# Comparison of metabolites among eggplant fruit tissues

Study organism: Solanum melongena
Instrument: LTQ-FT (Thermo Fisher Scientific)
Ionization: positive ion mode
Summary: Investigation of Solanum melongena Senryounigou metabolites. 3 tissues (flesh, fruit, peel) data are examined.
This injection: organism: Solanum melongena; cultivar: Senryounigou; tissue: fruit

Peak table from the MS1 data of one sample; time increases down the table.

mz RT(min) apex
380.032 0.84 6.9e3
235.181 0.89 1.0e4
235.180 1.41 8.7e3
235.181 1.61 7.6e3
235.181 2.06 6.5e3
235.180 2.58 6.1e3
235.181 2.74 6.0e3
380.032 2.90 4.8e3
235.180 3.05 5.9e3
235.181 3.52 5.0e3
235.181 3.84 5.1e3
235.181 4.62 5.5e3
562.337 4.73 8.5e3
197.041 4.81 7.6e3
192.062 4.81 6.5e3
192.061 4.85 6.6e3
265.015 4.88 1.4e4
241.999 4.88 3.9e3
197.041 4.92 1.0e4
265.010 4.92 4.4e3
425.953 4.92 3.7e3
265.017 4.95 1.1e4
266.016 4.95 8.0e3
192.062 4.95 6.8e3
423.955 4.95 5.7e3
810.416 5.19 9.8e3
1101.701 5.24 5.9e3
235.181 5.37 5.0e3
1139.655 5.50 3.5e4
1139.615 5.50 5.4e3
374.809 5.53 1.2e4
542.731 5.57 1.2e4
962.539 5.57 7.2e3
878.579 5.57 6.3e3
206.887 5.57 5.8e3
880.576 5.57 5.6e3
292.845 5.57 4.9e3
1139.701 5.57 4.5e3
753.636 5.57 4.2e3
710.655 5.61 2.3e4
458.770 5.61 2.0e4
290.847 5.61 1.9e4
628.692 5.61 1.4e4
544.730 5.61 1.1e4
626.693 5.61 1.0e4
794.617 5.61 9.8e3
796.614 5.61 8.8e3
206.886 5.65 8.0e3
147.076 5.87 2.3e4
293.137 5.87 7.7e3
147.075 5.87 7.2e3
293.146 5.91 1.2e5
293.149 5.91 2.7e4
293.152 5.91 1.7e4
147.077 5.91 1.6e4
147.077 5.91 7.5e3
1494.742 5.91 6.2e3
147.074 5.91 4.3e3
147.073 5.94 4.3e3
258.110 6.09 1.8e4
258.113 6.09 3.7e3
490.177 6.13 7.1e3
446.187 6.13 3.7e3
667.231 6.16 3.8e3
649.248 6.20 7.2e3
505.176 6.20 4.7e3
363.069 6.20 4.2e3
325.113 6.24 2.7e5
649.218 6.24 5.2e4
325.106 6.24 4.5e4
487.166 6.24 1.5e4
162.555 6.24 1.1e4
326.120 6.24 8.9e3
649.235 6.24 8.1e3
162.557 6.24 6.7e3
342.139 6.24 6.7e3
649.190 6.24 6.5e3
162.555 6.24 6.0e3
687.174 6.24 4.2e3
162.551 6.24 3.9e3
162.552 6.24 3.9e3
162.553 6.24 3.7e3
666.245 6.24 3.6e3
522.203 6.27 3.6e3
1139.654 6.38 8.9e3
381.079 6.41 3.0e4
381.085 6.41 4.6e3
360.150 6.45 1.8e4
723.196 6.45 1.4e4
378.035 6.45 6.2e3
1065.312 6.45 3.8e3
702.267 6.49 2.1e4
1044.383 6.49 5.3e3
685.240 6.49 4.7e3
458.187 6.53 2.6e4
235.180 6.53 4.4e3
264.071 6.57 5.4e3
624.199 6.74 6.1e3
571.235 6.78 4.1e3
621.189 6.92 2.1e4
